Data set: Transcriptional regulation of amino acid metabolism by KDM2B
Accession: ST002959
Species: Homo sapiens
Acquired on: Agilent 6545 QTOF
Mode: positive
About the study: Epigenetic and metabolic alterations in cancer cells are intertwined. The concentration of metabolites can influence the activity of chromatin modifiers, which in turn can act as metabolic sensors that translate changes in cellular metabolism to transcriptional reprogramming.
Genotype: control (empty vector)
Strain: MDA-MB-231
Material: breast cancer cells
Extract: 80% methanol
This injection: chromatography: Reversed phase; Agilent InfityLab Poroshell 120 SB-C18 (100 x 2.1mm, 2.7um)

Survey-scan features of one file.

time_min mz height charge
10.20 241.1428 1.8e5 -
10.20 300.1803 1.7e5 -
10.23 401.2609 3.9e5 2
10.23 652.5835 2.0e5 -
10.23 652.8347 1.6e5 -
10.24 304.2110 3.7e5 1
10.24 903.4482 2.3e5 2
10.24 316.2113 1.6e5 -
10.25 425.7840 4.0e5 2
10.25 374.2163 2.3e5 1
10.25 402.2478 2.0e5 1
10.25 465.2222 1.9e5 2
10.26 229.1907 2.2e5 -
10.28 781.7499 2.4e5 3
10.31 130.0497 8.2e5 -
10.31 143.1429 4.6e5 -
10.31 126.1276 2.8e5 -
10.31 129.1274 2.7e5 -
10.31 214.1907 2.4e5 -
10.31 206.2111 2.0e5 -
10.31 161.1534 1.9e5 -
10.31 139.1116 1.6e5 -
10.33 362.2159 4.5e5 1
10.33 334.1848 3.8e5 1
10.35 200.1831 2.1e5 -
10.37 335.0100 5.2e5 -
10.38 241.2032 6.3e5 2
10.38 153.1271 2.0e5 -
10.39 225.0421 1.6e5 -
10.40 184.9852 3.0e5 -
10.42 423.2743 3.0e5 2
10.42 392.2277 3.0e5 1
10.42 203.1272 1.9e5 -
10.43 456.1244 8.6e5 1
10.43 420.2588 3.5e5 1
10.44 177.1479 4.0e5 -
10.44 91.0393 2.9e5 -
10.44 222.2059 2.0e5 -
10.45 810.0635 2.0e5 3
10.48 264.1433 2.7e5 -
10.48 229.1430 1.8e5 -
10.48 191.1538 1.7e5 -
10.49 163.1326 2.2e5 -
10.49 304.1746 1.9e5 -
10.49 271.2375 1.9e5 -
10.50 233.1644 1.6e5 -
10.51 394.2062 3.4e5 1
10.52 534.5491 1.7e5 -
10.52 534.2984 1.6e5 2
10.53 735.3631 3.0e5 3
10.53 227.1746 2.8e5 -
10.53 712.0606 2.6e5 3
10.55 316.2113 2.0e5 -
10.55 185.1644 1.8e5 -
10.56 217.1364 3.1e5 1
10.56 203.1210 2.9e5 -
10.56 528.1456 2.4e5 1
10.56 274.2008 1.5e5 -
10.57 663.3629 1.6e5 3
10.58 334.2211 1.6e5 1
10.59 445.2869 2.2e5 2
10.61 260.1849 3.3e5 1
10.62 143.1064 1.5e5 -
10.63 448.2898 4.1e5 2
10.63 304.2110 2.9e5 -
10.63 139.0750 1.6e5 -
10.64 330.2266 2.1e5 -
10.65 160.0051 4.9e5 -
10.65 513.1475 2.0e5 1
10.66 242.1743 7.8e5 1
10.66 287.2322 4.7e5 -
10.66 177.1480 3.5e5 -
10.66 575.8103 1.7e5 2
10.68 222.2059 1.8e5 -
10.68 197.1280 1.7e5 -
10.69 689.3518 2.5e5 2
10.69 689.0999 2.0e5 2
10.70 682.3297 2.4e5 2
10.70 191.1272 1.7e5 -
10.71 494.2231 2.3e5 1
10.75 261.2169 1.2e6 -
10.75 198.1485 1.0e6 -
10.75 230.1746 3.2e5 -
10.75 205.1329 1.7e5 -
10.75 528.1457 1.7e5 1
10.76 183.1485 4.4e5 1
10.76 467.3006 2.0e5 2
10.76 145.9895 1.9e5 -
10.77 456.1242 8.6e5 1
10.78 666.8797 4.7e5 2
10.78 322.1850 4.6e5 -
10.78 737.8781 3.3e5 2
10.78 277.1278 1.9e5 -
10.79 350.2160 4.4e5 1
10.79 334.1849 2.0e5 -
10.83 255.1694 2.9e5 1
10.84 762.9344 1.6e5 2
10.85 472.2313 6.3e5 2
10.85 690.8834 3.6e5 2
10.85 690.6306 2.5e5 2
10.85 480.7445 2.0e5 2
10.85 111.0805 1.6e5 -
10.85 920.5043 1.5e5 3
10.88 147.1376 3.0e5 -
10.91 200.1638 3.6e5 -
10.91 185.1530 2.7e5 -
10.92 489.3130 1.9e5 2
10.92 86.0605 1.7e5 -
10.94 478.1063 7.3e5 1
10.94 864.4868 4.9e5 2
10.94 297.0895 4.5e5 1
10.94 510.0445 2.5e5 1
10.94 501.1829 1.7e5 1
10.94 372.2394 1.7e5 1
10.95 335.1051 9.0e5 1
10.95 160.0422 7.0e5 -
10.95 380.1636 6.2e5 1
10.95 472.1200 2.9e5 1
10.95 352.1320 2.3e5 1
10.96 211.1325 1.6e5 -
10.97 219.0467 1.3e6 1
10.97 679.4363 1.2e6 1
10.97 264.1047 1.1e6 1
10.97 340.2219 3.7e5 2
10.97 251.0732 1.6e5 -
10.98 425.1369 1.9e5 -
10.98 404.2639 1.8e5 1
10.99 823.4349 1.9e5 1
10.99 235.1686 1.8e5 -
10.99 283.2625 1.7e5 -
11.01 364.2316 1.5e5 -
11.04 231.1583 1.6e5 -
11.05 220.1538 3.0e5 -
11.05 86.0969 2.0e5 -
11.07 117.0910 1.1e6 -
11.07 663.8597 8.2e5 2
11.07 884.4734 7.5e5 3
11.07 663.6090 6.3e5 2
11.07 233.1163 3.1e5 -
11.08 227.1273 4.4e5 -
11.08 185.1530 3.6e5 -
11.08 167.1426 2.3e5 -
11.09 202.1797 6.0e5 -
11.10 425.1368 1.9e5 1
11.12 274.2007 5.3e5 1
11.12 229.1430 3.3e5 -
11.12 243.1586 2.9e5 -
11.12 246.1693 2.0e5 -
11.17 292.1742 2.0e5 -
11.18 255.1695 1.1e6 1
11.18 204.1224 9.0e5 1
11.18 113.0598 7.6e5 -
11.18 105.0708 3.6e5 -
11.20 179.1062 1.5e6 1
11.20 196.1329 5.9e5 -
11.21 416.2656 2.2e5 1
11.21 224.1638 2.0e5 -
11.21 131.0101 1.5e5 -
11.22 220.1539 1.1e6 1
11.22 203.1272 3.8e5 -
11.22 217.1428 3.3e5 -
11.23 231.1582 7.7e5 -
11.23 260.1849 5.6e5 1
11.24 463.2066 3.1e5 1
11.24 157.1332 2.5e5 -
11.24 137.0957 2.5e5 -
11.24 508.2647 1.8e5 -
11.25 299.2318 3.2e5 -
11.25 276.2159 1.8e5 -
11.27 295.0960 2.8e5 1
11.29 699.8833 9.9e5 2
11.29 181.0379 5.3e5 -
11.29 86.0605 2.0e5 -
11.29 153.0907 1.6e5 -
11.31 365.2540 2.4e5 -
11.31 337.2226 1.7e5 -
11.32 660.6128 2.1e5 -
11.32 241.1428 1.6e5 -
11.34 183.1485 6.2e5 1
11.34 276.1796 4.5e5 1
11.34 255.1583 1.8e5 -
11.36 816.2329 2.5e5 -
11.36 304.2110 2.4e5 1
11.36 1019.7898 2.4e5 2
11.37 367.1316 1.1e6 1
11.37 1020.0434 3.3e5 1
11.37 816.4374 1.9e5 -
11.37 1020.5421 1.9e5 -
11.37 830.5054 1.5e5 -
11.38 235.1432 4.1e5 -
11.38 816.0332 1.9e5 -
11.41 243.2061 8.0e5 1
11.41 390.2478 2.1e5 -
11.42 819.0461 2.2e5 -
11.42 207.1373 1.7e5 -
11.43 87.0808 1.3e6 -
11.43 206.2111 8.5e5 -
11.43 183.1347 7.8e5 1
11.43 119.1064 4.8e5 -
11.43 101.0963 4.7e5 -
11.43 169.1219 4.3e5 -
11.43 959.8737 3.0e5 -
11.43 420.3186 2.6e5 -
11.43 960.0778 2.6e5 -
11.43 744.7697 2.2e5 -
11.44 163.1114 4.3e5 -
11.44 959.6755 3.2e5 -
11.44 351.2123 2.8e5 2
11.44 268.2011 2.7e5 -
11.44 959.4765 2.1e5 1
11.44 362.7508 1.8e5 2
11.45 857.3692 3.0e5 -
11.45 819.2463 2.4e5 -
11.45 460.2915 2.0e5 -
11.45 231.1157 1.9e5 -
11.45 237.1478 1.6e5 -
11.47 214.0888 1.4e6 1
11.47 714.8079 3.1e5 -
11.47 857.6677 2.0e5 -
11.47 779.8822 1.9e5 -
11.47 728.4130 1.7e5 -
11.48 910.2668 2.8e5 -
11.48 728.6161 2.7e5 -
11.48 910.5169 2.2e5 -
11.48 728.8161 1.7e5 -
11.49 714.6408 3.3e5 -
11.49 952.5180 1.7e5 3
11.49 185.1643 1.5e5 -
11.50 419.3152 8.8e5 -
11.50 705.2217 2.8e5 -
11.50 226.1795 1.7e5 -
11.51 645.3720 5.9e5 2
11.51 779.7006 3.6e5 -
11.51 569.9809 3.0e5 3
11.51 428.2383 2.7e5 1
11.51 714.7251 2.5e5 -
11.51 845.9658 2.1e5 -
11.51 952.7404 1.8e5 -
11.51 939.9590 1.8e5 -
11.52 383.1798 3.5e5 1
11.52 769.2408 3.1e5 -
11.52 769.4229 2.9e5 -
11.52 846.1652 2.9e5 -
11.52 857.4694 2.4e5 -
11.52 857.5673 2.4e5 -
11.52 400.2067 2.3e5 -
11.52 857.7679 1.9e5 -
11.52 221.1166 1.7e5 -
11.54 155.1063 1.2e6 1
11.54 769.1493 4.5e5 -
11.54 165.0907 3.8e5 -
11.54 162.9884 2.6e5 -
11.54 185.1529 1.6e5 -
11.55 952.4085 2.2e5 -
11.56 939.8484 1.5e5 -
11.58 857.6685 1.8e5 -
11.59 846.0652 2.3e5 -
11.59 276.2159 1.7e5 -
11.61 183.1485 7.5e5 1
11.61 231.1581 3.4e5 -
11.61 86.0968 2.0e5 -
11.63 163.1326 1.9e5 -
11.66 504.3190 1.8e5 1
11.66 705.1379 1.7e5 -
11.66 294.2421 1.7e5 -
11.66 153.0907 1.5e5 -
11.68 211.1085 8.5e5 -
11.68 288.1950 2.1e5 -
11.68 355.2010 1.9e5 1
11.68 714.5587 1.5e5 -
11.69 98.9844 1.3e6 -
11.69 131.0101 2.2e5 -
11.69 769.2411 2.0e5 -
11.69 86.0604 1.7e5 -
11.69 248.1845 1.6e5 -
11.70 217.1427 4.2e5 -
11.70 203.1272 3.4e5 -
11.70 158.1535 2.6e5 -
11.70 220.1539 2.0e5 -
11.71 788.1959 4.6e5 2
11.71 788.4475 4.0e5 -
11.71 787.9441 2.5e5 1
11.72 408.2578 1.7e5 1
11.74 197.1641 5.7e5 1
11.74 177.0904 3.0e5 -
11.74 97.1013 2.6e5 -
11.76 181.0377 5.5e5 -
11.76 769.4226 1.7e5 -
11.77 111.1167 2.4e5 -
11.78 288.2159 2.6e5 -
11.78 599.5484 2.3e5 1
11.79 691.3789 4.6e5 3
11.79 144.1381 3.1e5 -
11.79 316.2472 2.5e5 1
11.79 1036.5611 2.2e5 2
11.79 271.1898 1.5e5 -
11.81 217.0654 1.7e5 -
11.82 143.1064 2.8e5 -
11.82 294.2266 2.2e5 -
11.83 375.2424 3.9e5 2
11.83 266.1952 3.5e5 -
11.83 249.1692 1.8e5 -
11.83 749.4774 1.8e5 1
11.88 229.1430 2.8e5 -
11.88 226.1793 1.9e5 -
11.89 244.1901 9.4e5 1
11.89 184.1689 3.9e5 -
11.89 252.1562 2.0e5 -
11.89 166.1587 1.9e5 -
11.89 317.2428 1.6e5 -
11.89 259.1897 1.5e5 -
11.91 391.2700 7.6e5 1
11.91 374.2422 5.5e5 -
11.91 201.1477 3.0e5 -
11.91 288.2159 2.4e5 -
11.91 218.1744 1.8e5 -
11.92 215.1635 2.4e5 -
11.94 589.7766 6.9e5 2
11.94 163.0748 3.5e5 1
11.94 598.2901 1.7e5 2
11.96 260.1849 3.3e5 -
11.98 340.2219 3.7e5 -
11.98 331.2033 3.4e5 -
11.98 522.2529 2.1e5 1
11.98 235.1686 1.9e5 -
11.98 185.1643 1.7e5 -
11.98 240.1224 1.5e5 -
11.99 231.1488 2.4e5 -
11.99 136.0615 2.3e5 -
12.01 482.2353 1.0e6 1
12.03 191.1060 4.3e5 -
12.03 837.5312 2.0e5 1
12.03 419.7699 1.7e5 -
12.04 135.0802 1.0e6 -
12.04 107.0493 8.8e5 -
12.05 158.0121 9.3e5 -
12.05 259.2372 3.5e5 -
12.05 158.1535 2.6e5 -
12.06 214.1795 1.2e6 1
12.06 253.1061 9.5e5 1
12.06 239.1268 5.1e5 1
12.08 213.1955 3.7e5 -
12.08 284.1853 3.2e5 -
12.08 157.1332 2.6e5 -
12.08 996.5314 1.8e5 -
12.08 996.3300 1.8e5 -
12.09 246.2420 1.4e6 1
12.09 125.9860 3.9e5 -
12.10 822.8021 3.0e5 3
12.11 197.1641 1.4e6 1
12.12 278.1953 1.8e5 -
12.12 261.1689 1.6e5 -
12.13 306.1901 4.5e5 1
12.13 334.2210 2.3e5 1
12.13 483.2185 1.8e5 1
12.13 289.1638 1.7e5 -
12.15 223.0960 1.1e6 -
12.15 268.1532 4.3e5 -
12.15 276.1797 3.0e5 -
12.15 217.1215 1.9e5 -
12.15 169.0854 1.9e5 -
12.17 716.4559 2.3e5 1
12.18 157.1220 6.3e5 -
12.18 139.1115 4.9e5 1
12.18 251.1383 3.5e5 1
12.18 203.1272 2.1e5 -
12.19 185.1530 2.3e5 -
12.21 261.2530 9.4e5 -
12.21 198.1849 2.7e5 -
12.23 192.1378 9.8e5 1
12.23 236.2215 9.4e5 1
12.23 288.2160 6.3e5 1
12.23 257.1741 5.3e5 -
12.23 243.1586 4.0e5 -
12.23 208.1901 3.4e5 -
12.23 260.1850 2.6e5 -
12.24 274.2006 2.4e5 -
12.24 158.1535 1.9e5 -
12.25 183.1487 4.4e5 -
12.25 186.2210 2.4e5 -
12.25 270.2171 1.8e5 -
12.28 384.2943 2.3e5 1
12.28 151.1115 2.1e5 -
12.29 181.0491 1.4e6 -
12.29 163.0387 1.2e6 -
12.29 310.1636 1.7e5 -
12.29 266.1375 1.5e5 -
12.30 776.4191 2.6e5 2
12.31 233.1163 4.7e5 -
12.31 296.1845 3.9e5 -
12.31 112.1121 1.7e5 -
12.31 203.1060 1.6e5 -
12.32 179.0631 1.0e6 -
12.32 202.2160 5.0e5 -
12.32 136.0213 2.4e5 -
12.33 217.1427 4.9e5 -
12.33 271.2375 1.7e5 -
12.35 234.1692 1.1e6 -
12.35 245.1741 9.2e5 -
12.35 326.1590 5.0e5 1
